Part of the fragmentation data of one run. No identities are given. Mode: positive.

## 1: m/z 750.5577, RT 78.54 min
733.6692 27
732.7046 58
721.8763 6
708.8656 6
707.5819 100
704.6985 5
693.6407 9
692.6029 18
691.7091 20
690.7050 26
687.2369 5
676.6034 6
675.7922 7
666.3706 11
665.4778 30
663.7029 11
653.0920 9
649.1130 8
632.6484 12
627.6895 30
626.6766 17
609.6292 14
608.8998 7
604.7372 6
603.8311 6
578.8658 8
575.0048 6
565.8014 6
563.6768 8
547.3934 11
518.0472 6
459.4384 8
390.3909 37
386.9014 65
361.3757 11
283.1600 6

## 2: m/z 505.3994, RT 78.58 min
505.3942 100
497.0811 28
490.0026 3
489.1398 3
488.2714 16
487.3720 67
470.2872 4
464.3128 3
463.5367 10
461.2346 4
447.1706 14
446.2484 5
445.3651 13
431.3969 2
421.0293 14
420.0318 14
418.1623 3
417.2781 8
391.2785 5
389.1406 12
373.1789 2
371.1216 5
364.3011 3
363.0946 4
343.1754 3
332.1680 4
309.6853 5
304.1547 2
295.8112 3
283.1212 10
281.0106 3
271.0598 3
252.9639 6
223.0752 4
221.1242 5
139.1423 2

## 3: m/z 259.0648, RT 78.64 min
244.0403 4
242.1360 19
241.1280 78
240.0748 23
231.1665 28
229.1263 21
227.0954 4
225.2157 6
224.0946 5
222.1418 6
217.1115 32
216.1194 23
213.1806 11
211.1042 5
203.1815 19
202.0348 44
200.9196 11
200.0878 28
199.1427 94
198.1822 27
189.2379 6
187.8039 5
187.0966 6
185.0716 57
183.1566 15
177.1349 7
175.1039 16
173.9490 5
162.1294 100
161.1715 4
159.0404 7
156.9224 3
142.1143 6
137.9094 6
135.0948 5
129.1178 5

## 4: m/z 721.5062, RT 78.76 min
699.9453 7
595.3438 9
483.8127 6
469.1878 7
382.4328 6
343.0544 8
316.9294 6
299.1280 6
296.0881 7
285.3333 8
280.3106 7
243.1753 6
226.9785 6
224.9733 6
209.1011 6
201.1854 7
184.0730 100
129.8955 6

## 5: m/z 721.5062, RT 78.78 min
705.4652 39
704.5748 20
703.6982 100
702.9961 21
702.1694 8
685.2856 13
680.7063 11
679.7446 12
664.6101 27
663.6482 28
663.0099 16
661.7054 30
660.8566 26
659.8505 11
645.4666 8
636.9959 43
636.1041 16
633.5400 8
604.8448 14
597.5693 16
596.6012 14
595.5188 43
580.8077 23
568.5718 10
567.7150 8
547.4194 11
535.2471 10
519.5698 13
497.8969 10
493.4736 15
479.4648 15
469.3231 10
465.4660 15
373.2452 12
270.1917 8
184.1565 17

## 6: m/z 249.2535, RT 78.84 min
232.1686 2
192.1379 4
132.1381 100
118.1225 37

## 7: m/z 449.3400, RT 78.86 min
403.1756 54
311.8546 54
192.1297 52
160.8662 46
132.8463 52
123.1168 95
109.1012 100
93.9953 48

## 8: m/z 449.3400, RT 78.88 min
440.9106 8
433.2001 17
432.2829 16
431.3265 100
422.2779 5
417.2934 4
408.3713 4
405.7418 16
392.3366 7
391.2233 28
390.3355 9
389.2852 27
385.3223 4
373.4260 5
367.1646 5
365.0630 6
364.2023 13
360.4436 3
350.2348 4
347.1053 7
345.1040 4
338.2805 4
335.0417 4
325.3378 4
309.1686 3
308.2293 6
291.2129 17
290.1100 20
289.3282 5
239.1415 3
237.0643 3
214.1092 3
206.1232 3
142.1755 19
141.0995 12
123.1421 5

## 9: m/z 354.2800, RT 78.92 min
337.2222 35
336.2981 8
335.2811 2
312.0843 1
296.1440 1
295.0854 2
294.1571 5
269.9606 1
175.0342 66
118.0798 34
103.0259 100

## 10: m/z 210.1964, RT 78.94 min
194.1110 10
193.1651 36
175.1395 1
170.0155 1
169.1320 7
168.1156 5
165.1581 2
154.9079 2
154.1193 23
153.1799 8
152.1448 2
151.1598 7
150.0629 1
147.1270 2
139.1255 100
138.1081 45
133.0474 1
114.1289 2
113.0394 4
111.1476 2
110.1191 2
99.1328 1
96.1311 1

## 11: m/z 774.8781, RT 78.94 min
775.3538 1
775.2881 1
775.2242 1
775.1587 1
775.0930 1
774.8774 100
774.6548 1
774.5960 1
774.4744 1
774.4108 1

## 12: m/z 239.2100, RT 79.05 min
222.1752 35
221.1935 100
203.2404 1
197.0298 16
196.1334 29
195.1696 6
182.1640 41
181.1647 7
180.1106 2
179.0757 13
178.1635 5
167.1422 15
166.1736 19
164.0963 9
141.0724 1
140.1089 8
139.0849 16
138.1369 13
133.0926 2
127.1080 2
125.1673 5
124.1262 17

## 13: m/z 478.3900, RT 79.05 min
453.7609 1
437.8616 4
419.8516 100
418.8549 7
394.8423 2
378.8483 3
377.8484 1
360.8381 57
359.8399 3
322.9141 38
320.9191 2
304.9035 20
302.9085 2
281.9115 10
263.9007 15
246.8993 2
179.0338 1
167.9926 2
109.1002 1
95.0856 1

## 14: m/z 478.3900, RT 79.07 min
462.3501 14
461.2836 87
460.2602 100
449.0139 7
443.2195 8
441.7021 17
437.1600 15
436.3166 14
435.4692 15
434.4139 13
433.4323 8
421.3823 14
420.7535 12
419.7557 44
419.0172 71
417.9411 50
415.3823 13
403.2435 15
401.3919 14
393.8618 21
393.0180 27
391.3733 18
389.7898 18
375.2715 9
374.2099 7
372.3196 8
360.8250 36
359.8372 13
357.0868 14
338.2473 10
318.3139 7
303.0803 8
295.2715 8
258.1561 7
248.0950 6
152.0264 7

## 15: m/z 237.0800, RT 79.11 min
237.0827 13
195.0358 100
152.9890 1
134.9784 4
116.9679 36

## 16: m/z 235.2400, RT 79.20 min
218.2455 3
217.2286 9
192.9526 13
178.1935 24
177.1084 2
176.1087 1
175.1398 4
138.1161 19
136.1525 3
132.1284 9
118.1031 100
98.1153 2

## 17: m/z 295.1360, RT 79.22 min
278.3425 39
277.2729 78
259.1491 5
253.2212 12
252.3116 2
250.1485 2
249.2420 4
239.1776 5
238.2734 100
237.1890 11
236.0645 11
235.1206 17
225.2065 2
223.2195 7
222.2497 2
221.2487 4
220.2533 11
219.2325 3
215.1114 2
212.2192 3
207.0177 6
199.0197 3
196.2002 20
191.1287 4
189.0387 3
183.1625 5
180.2161 14
168.1887 2
165.9106 2
153.1536 3
137.9305 8
135.1644 2
124.1159 2
123.1041 2
122.1434 4
109.0863 3

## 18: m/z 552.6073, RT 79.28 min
535.6633 69
534.6622 100
496.4862 8
313.2875 8
297.3546 15
296.3589 61

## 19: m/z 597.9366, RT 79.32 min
589.2206 7
581.5419 96
580.5015 100
579.5569 68
568.9852 5
555.3082 6
554.4141 6
553.6305 8
541.1157 16
539.9550 16
538.7522 22
537.8612 71
535.3306 9
525.2474 9
523.5152 14
513.2707 36
512.5276 6
510.3022 7
505.4025 7
503.3412 7
455.6675 14
451.3830 6
446.3840 6
441.2124 8
437.2780 15
415.3351 5
407.2450 7
368.3145 8
366.3390 5
352.2322 5
317.3060 9
293.2272 7
265.1158 9
255.2225 5
237.1548 8
221.0985 6

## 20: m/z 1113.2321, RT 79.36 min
1104.0372 20
1095.6252 100
1094.8248 45
1078.2970 14
1077.1528 18
1070.8328 10
1069.8823 14
1038.1682 9
1033.2809 11
1031.1674 28
1029.0448 17
1007.9921 21
997.0204 11
989.5624 32
964.1754 20
939.5619 13
937.7181 47
929.9823 6
916.9879 11
888.4464 9
867.8794 6
861.2886 64
807.0825 23
787.0255 10
773.7954 27
619.6262 8
608.4747 18
602.8529 16

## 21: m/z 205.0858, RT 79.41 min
188.1291 21
187.0210 20
177.1693 4
164.0489 24
163.0112 100
149.9830 6
148.9997 78
148.1928 4
146.9945 15
144.1330 6
142.0894 2
136.8869 3
135.1542 16
133.0256 4
123.0882 6
121.0535 14
117.1287 3
105.0931 5
81.0565 3

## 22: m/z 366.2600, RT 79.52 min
325.9280 21
309.0074 51
304.7687 24
268.2988 61
227.0975 21
195.1380 26
165.1325 27
157.8438 26
154.1198 100
146.1534 26
112.8757 22
107.8663 27

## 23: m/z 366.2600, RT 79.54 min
349.2579 70
348.3441 92
331.3908 17
330.1640 13
324.1986 23
323.1641 13
321.3078 9
320.2666 8
309.7629 9
309.1164 100
308.2797 58
307.2361 22
306.1212 71
291.1648 9
282.0443 9
281.1655 15
277.0350 6
270.2070 8
269.3241 7
267.1035 16
266.2915 13
253.2141 10
251.1931 10
250.1631 8
247.0461 8
240.1668 8
232.1462 8
220.2791 7
208.1981 6
187.1078 6
180.0864 10
165.1298 10
164.0175 9
154.1404 38
146.1288 8
138.1290 9

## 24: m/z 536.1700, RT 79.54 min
503.1078 8
494.8800 4
494.7685 2
477.7567 1
476.8697 100
476.7589 19
452.7581 1
451.8627 14
435.8678 2
434.8594 9
433.8517 7
420.7688 2
417.8565 49
415.0361 46
392.8494 3
359.0279 13
358.8433 11
355.0690 1
344.9760 11
341.0174 6
326.9655 2
322.9146 9
320.9189 18
304.9040 5
302.9082 8
299.0613 88
297.0823 2
283.0294 1
281.0508 48
261.9055 2
239.0946 5
225.0428 2
223.0633 8
221.0841 7
167.0551 14
149.0447 36

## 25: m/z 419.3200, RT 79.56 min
378.8485 5
377.8416 2
361.0009 1
360.8386 100
359.8296 4
358.8452 1
353.8380 1
335.8306 3
263.9007 2
167.0325 1
149.0231 27
140.1041 1

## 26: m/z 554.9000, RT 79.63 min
538.5203 7
537.7780 100
536.5487 28
519.5754 5
518.5872 2
512.3931 2
511.4166 2
510.3658 2
497.2975 7
496.4050 4
495.2482 6
494.3929 5
482.4200 3
481.0664 2
477.4818 2
473.0413 3
470.3037 8
469.4726 5
467.4385 1
452.4381 2
422.6520 1
414.3618 1
402.6710 1
399.4541 2
398.7225 1
380.4632 2
361.1080 1
314.2180 5
313.2974 3
301.2456 2
297.3241 3

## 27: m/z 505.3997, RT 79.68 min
497.0291 51
489.1700 9
488.3392 62
487.4319 100
463.1714 16
449.6907 9
448.1765 22
447.2389 38
446.1786 12
445.2676 27
433.3677 7
421.9777 7
420.9971 20
420.1164 27
417.1368 12
411.5019 10
401.3410 7
391.3044 7
388.1963 10
373.2052 6
361.3733 9
357.2656 8
355.2126 9
351.1628 6
347.3687 6
344.1242 11
317.1835 7
309.3294 9
301.0516 7
282.9726 17
282.3042 7
281.1550 18
271.1866 6
239.2090 8
174.1292 9
153.1092 6

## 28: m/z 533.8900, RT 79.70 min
524.8643 10
517.4190 24
516.3868 91
515.4835 100
505.6903 5
504.3552 4
499.5042 11
498.6700 6
497.5468 12
493.0640 6
491.8292 14
490.4284 12
489.3941 9
488.3565 6
475.9685 23
474.9674 60
473.9698 58
451.3983 4
450.2581 6
448.9576 9
448.1300 9
445.4550 6
436.4709 5
433.4418 4
423.2463 4
419.4268 5
418.1980 4
415.9818 7
412.1608 4
404.0118 4
380.3574 5
346.9520 18
273.2262 4
249.1408 5
245.2156 5
235.1172 5

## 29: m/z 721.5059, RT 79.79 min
709.3644 6
691.5651 7
574.4861 8
533.5038 8
469.1937 14
392.3984 7
391.6846 5
288.9747 7
270.8082 6
184.0729 100
106.8850 7
95.9412 6
93.9988 7

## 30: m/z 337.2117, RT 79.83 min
320.2610 25
319.2658 100
309.1650 5
301.3647 9
296.0962 4
295.2245 13
293.2061 16
291.2792 11
281.3127 7
279.0815 35
277.7528 7
277.0198 43
275.3444 6
273.2233 5
271.2976 3
266.0306 7
264.7445 4
263.2742 5
261.3001 4
253.1401 10
252.0771 3
249.2435 5
236.1494 3
235.0647 5
223.2490 5
219.1875 4
211.2187 6
197.2077 4
193.2186 3
183.2088 3
179.1100 16
169.2157 3
165.0921 7
140.0792 4
126.9946 4
122.1651 4

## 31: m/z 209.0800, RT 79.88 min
194.0851 1
191.8835 9
190.9968 100
181.1984 3
167.0638 52
166.1691 2
165.2140 2
163.1376 5
152.1283 15
151.1660 6
150.1268 5
149.0374 84
138.1695 1
124.0998 2
111.0893 3

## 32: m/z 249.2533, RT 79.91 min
232.1689 2
192.1380 4
132.1381 100
118.1225 36

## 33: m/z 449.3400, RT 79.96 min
440.3772 7
433.8446 7
433.2259 24
432.2214 24
431.3611 100
421.4039 4
413.3889 9
408.0945 7
407.3733 7
405.4326 9
393.2469 5
391.3115 26
390.6606 14
389.2515 56
378.4032 6
374.3358 4
373.2611 5
371.8784 4
365.1585 19
364.2547 13
349.8296 11
347.3123 5
339.3266 6
337.3889 11
331.2548 4
327.2943 5
309.2454 12
308.2923 13
291.2840 25
290.2465 21
289.2208 10
261.1389 4
143.1589 7
142.0790 13
141.1475 12
110.9492 4

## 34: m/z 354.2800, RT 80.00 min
337.2498 36
336.0644 6
296.2444 1
294.3281 2
270.1662 1
192.1585 1
175.8265 2
175.0820 62
118.1281 41
103.0808 100

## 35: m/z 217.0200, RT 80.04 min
199.1973 28
189.1902 2
183.2375 4
176.8603 2
176.0186 53
175.2244 7
174.2014 5
173.1501 13
171.0966 2
159.0903 1
158.1366 23
157.1680 100
155.0037 12
147.1707 1
131.1435 1
88.9000 2

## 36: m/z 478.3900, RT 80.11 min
478.3829 2
437.8627 3
436.8567 2
419.8517 100
418.8553 9
394.8446 1
360.8382 28
359.8415 2
322.9141 32
320.9156 1
304.9035 16
281.9104 2
263.9002 3
167.9934 1
107.9658 1

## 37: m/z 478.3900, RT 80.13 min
469.6879 6
462.2220 7
461.2722 88
460.2741 100
450.3286 7
449.2679 9
446.3976 5
443.4131 9
442.1901 24
436.9576 6
436.2135 10
435.0489 24
429.8071 6
421.2072 21
420.0484 49
419.0903 78
418.1243 49
416.7201 8
404.2368 9
393.9452 35
393.1546 28
377.3291 13
361.9898 5
360.8717 25
360.1514 6
338.7874 9
337.0694 5
335.1658 7
333.1861 6
328.1673 8
310.1752 10
309.1060 5
297.1126 5
282.0675 7
237.1274 6
191.1789 6

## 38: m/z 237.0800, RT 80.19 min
237.0829 13
195.0360 100
152.9891 1
134.9785 4
116.9680 36

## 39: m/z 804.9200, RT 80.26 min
805.2970 1
805.2307 1
805.1571 1
804.9158 100
804.6736 1
804.6087 1
804.5379 1
804.4691 1
804.4002 1
804.3297 1
804.2510 1
804.2036 1
804.1409 1
803.9128 91
803.6801 1
803.6099 1
803.5364 1
803.4738 1

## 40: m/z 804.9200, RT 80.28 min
805.0050 56
804.0753 100

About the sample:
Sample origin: Homo sapiens
Instrument: LTQ Orbitrap Velos
Run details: time: 0 h; method: lipidomics, positive mode, LTQ Orbitrap Velos, HSS T3 column; extract: MPLEx chloroform/methanol, organic phase; material: primary human airway epithelial cells; treatment: icMERS-CoV infection
Title: Primary human airway epithelial cells lipidome response to an icMERS coronavirus
MassIVE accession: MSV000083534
